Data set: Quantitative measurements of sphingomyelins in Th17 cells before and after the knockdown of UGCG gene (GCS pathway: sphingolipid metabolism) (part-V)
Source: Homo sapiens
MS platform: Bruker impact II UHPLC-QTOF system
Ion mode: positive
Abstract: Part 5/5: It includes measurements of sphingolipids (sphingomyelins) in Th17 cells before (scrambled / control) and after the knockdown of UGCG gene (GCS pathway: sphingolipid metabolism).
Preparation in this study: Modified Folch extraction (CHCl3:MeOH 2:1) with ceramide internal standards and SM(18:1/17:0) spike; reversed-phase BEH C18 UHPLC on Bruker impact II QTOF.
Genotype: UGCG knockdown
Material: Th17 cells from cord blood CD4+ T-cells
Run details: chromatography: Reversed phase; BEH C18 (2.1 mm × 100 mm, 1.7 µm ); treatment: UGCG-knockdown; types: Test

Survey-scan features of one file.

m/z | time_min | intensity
696.363 | 0.14 | 7.2e2
569.428 | 0.14 | 7.1e2
316.186 | 0.15 | 8.1e2
291.053 | 0.23 | 7.9e2
305.032 | 0.25 | 1.6e3
309.046 | 0.28 | 2.0e3
338.064 | 0.31 | 7.3e2
287.021 | 0.35 | 1.4e3
297.038 | 0.36 | 7.8e2
307.047 | 0.36 | 3.7e3
213.100 | 0.38 | 9.7e2
273.006 | 0.41 | 8.5e2
289.020 | 0.42 | 7.5e2
252.907 | 0.43 | 9.4e2
254.159 | 0.47 | 2.1e3
242.878 | 0.50 | 1.2e3
244.876 | 0.53 | 1.3e3
254.905 | 0.54 | 7.9e2
284.896 | 0.57 | 9.0e2
310.049 | 0.58 | 7.1e2
227.116 | 0.60 | 4.5e3
246.129 | 0.63 | 1.9e3
209.104 | 0.63 | 1.4e3
229.131 | 0.63 | 1.9e3
268.101 | 0.64 | 1.1e3
235.116 | 0.64 | 1.0e3
339.971 | 0.64 | 7.9e2
337.973 | 0.65 | 1.5e3
758.402 | 0.65 | 1.0e3
513.284 | 0.66 | 1.1e3
652.398 | 0.66 | 1.0e3
530.293 | 0.67 | 1.5e3
540.305 | 0.67 | 7.3e2
663.449 | 0.67 | 6.8e2
283.067 | 0.68 | 3.8e3
287.241 | 0.68 | 3.4e3
384.230 | 0.68 | 2.8e3
230.184 | 0.68 | 1.2e3
217.152 | 0.68 | 1.0e3
274.036 | 0.68 | 9.8e2
283.092 | 0.68 | 7.8e2
330.158 | 0.68 | 7.6e2
328.141 | 0.68 | 7.4e2
323.143 | 0.68 | 6.9e2
548.499 | 0.69 | 2.8e3
274.994 | 0.69 | 2.4e3
300.225 | 0.69 | 2.4e3
243.167 | 0.69 | 1.9e3
276.991 | 0.69 | 1.4e3
364.162 | 0.69 | 1.4e3
553.455 | 0.69 | 1.3e3
325.102 | 0.69 | 9.8e2
385.238 | 0.69 | 9.7e2
282.046 | 0.69 | 9.7e2
332.136 | 0.69 | 9.1e2
416.063 | 0.69 | 8.5e2
247.164 | 0.69 | 8.2e2
361.007 | 0.69 | 7.9e2
475.410 | 0.69 | 7.4e2
237.102 | 0.69 | 7.2e2
202.141 | 0.69 | 1.2e3
317.012 | 0.69 | 1.2e3
330.001 | 0.69 | 1.1e3
269.133 | 0.69 | 1.1e3
339.117 | 0.69 | 8.8e2
309.135 | 0.69 | 8.5e2
285.106 | 0.69 | 8.5e2
399.139 | 0.69 | 7.6e2
266.072 | 0.69 | 7.5e2
453.189 | 0.69 | 7.0e2
316.220 | 0.70 | 3.1e3
346.152 | 0.70 | 3.0e3
245.183 | 0.70 | 1.7e3
354.167 | 0.70 | 8.3e2
432.037 | 0.70 | 8.1e2
350.146 | 0.70 | 7.6e2
346.032 | 0.71 | 1.3e3
216.156 | 0.71 | 1.1e3
314.125 | 0.71 | 1.0e3
380.016 | 0.71 | 9.8e2
332.016 | 0.71 | 7.2e2
377.037 | 0.72 | 9.0e2
497.980 | 0.72 | 8.8e2
305.205 | 0.73 | 9.0e2
287.083 | 0.73 | 7.9e2
337.973 | 0.74 | 2.8e3
577.984 | 0.74 | 2.1e3
559.955 | 0.74 | 2.0e3
339.971 | 0.74 | 1.7e3
298.092 | 0.74 | 1.1e3
473.947 | 0.74 | 7.5e2
575.985 | 0.74 | 2.3e3
211.084 | 0.74 | 2.2e3
239.147 | 0.74 | 1.5e3
563.964 | 0.74 | 1.1e3
609.970 | 0.74 | 8.4e2
476.303 | 0.74 | 7.8e2
375.976 | 0.74 | 7.7e2
643.973 | 0.75 | 1.0e3
611.968 | 0.75 | 8.2e2
